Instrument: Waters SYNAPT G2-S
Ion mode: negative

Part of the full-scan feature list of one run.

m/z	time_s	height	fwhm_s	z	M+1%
253.050	49	3.7e3	6	-	-
307.067	49	3.5e3	6	-	-
194.960	49	3.3e3	4	-	-
197.012	49	3.2e3	10	-	-
293.082	49	3.2e3	4	-	-
351.058	50	1.6e4	6	1	14
325.036	50	1.6e4	5	1	10
391.034	50	1.4e4	4	-	-
222.008	50	8.8e3	6	-	-
243.018	50	8.6e3	5	-	-
260.041	50	7.1e3	5	-	-
311.039	50	6.9e3	6	1	16
488.785	50	6.3e3	5	-	-
237.019	50	6.2e3	3	-	-
601.140	50	6.1e3	5	1	17
254.034	50	6.0e3	5	-	-
472.813	50	5.5e3	6	-	-
176.936	50	5.5e3	5	-	-
270.063	50	5.4e3	4	-	-
236.060	50	5.3e3	5	-	-
152.002	50	5.2e3	4	-	-
124.990	50	4.9e3	6	-	-
235.076	50	4.8e3	5	-	-
648.204	50	4.3e3	10	-	-
429.118	50	4.1e3	6	-	-
608.745	50	3.9e3	5	-	-
170.009	50	3.9e3	4	-	-
171.006	50	3.9e3	6	-	-
308.099	50	3.8e3	5	-	-
198.918	50	3.5e3	5	-	-
241.003	50	3.4e3	7	-	-
158.925	50	3.4e3	5	-	-
225.008	50	3.3e3	6	-	-
355.089	50	3.3e3	10	-	-
216.929	50	3.3e3	6	-	-
390.038	50	3.1e3	4	-	-
646.695	50	3.1e3	5	-	-
248.032	51	2.9e4	4	1	10
144.066	51	2.1e4	5	-	-
170.046	51	1.7e4	5	1	7
213.007	51	1.6e4	7	-	-
155.001	51	1.4e4	5	-	-
199.038	51	1.4e4	4	-	-
157.014	51	1.2e4	6	-	-
204.042	51	1.2e4	4	-	-
279.072	51	7.8e3	4	-	-
166.037	51	7.5e3	4	-	-
418.112	51	7.0e3	4	-	-
164.986	51	6.8e3	7	-	-
146.046	51	4.6e3	5	-	-
102.056	51	4.5e3	5	-	-
209.013	51	3.5e3	6	-	-
183.030	51	3.4e3	6	-	-
208.976	51	3.3e3	4	-	-
189.040	52	9.8e3	6	-	-
235.040	52	9.7e3	5	-	-
181.018	52	7.0e3	6	-	-
308.008	52	5.7e3	4	-	-
292.104	52	4.9e3	6	1	15
269.071	52	4.7e3	4	-	-
256.050	52	4.6e3	4	-	-
215.115	52	3.7e3	4	-	-
217.083	52	3.3e3	4	-	-
690.215	53	1.4e4	9	1	28
228.046	53	7.1e3	5	1	12
277.040	53	5.9e3	5	1	15
183.041	53	4.4e3	5	-	-
286.971	54	1.1e4	7	-	-
335.051	54	8.1e3	4	-	-
245.078	54	4.5e3	7	1	14
363.019	55	4.4e3	6	-	-
369.009	56	7.2e3	8	1	15
384.983	56	3.6e3	8	-	-
281.029	56	3.4e3	8	1	17
325.018	56	3.1e3	7	-	-
165.066	57	6.3e3	5	-	-
343.080	58	6.8e3	6	1	19
340.069	58	5.0e3	7	1	20
173.093	59	1.2e4	6	1	9
159.030	59	9.5e3	9	1	9
216.099	59	9.2e3	6	-	-
222.044	59	7.7e3	9	1	11
284.045	59	4.7e3	7	-	-
231.099	59	3.6e3	10	-	-
224.971	59	3.3e3	6	-	-
131.082	59	3.2e3	6	-	-
285.063	60	1.2e4	8	1	16
176.986	60	8.4e3	5	-	-
293.937	60	3.1e3	4	-	-
238.039	61	5.7e3	5	-	-
247.029	61	3.9e3	6	-	-
203.997	64	1.2e4	5	-	-
242.031	64	8.0e3	6	1	13
220.987	64	7.6e3	6	-	-
164.057	64	5.7e3	6	-	-
289.003	64	4.4e3	6	-	-
479.053	64	3.4e3	3	-	-
495.028	64	3.3e3	3	-	-
139.039	65	2.0e4	9	1	9
195.033	65	9.0e3	5	-	-
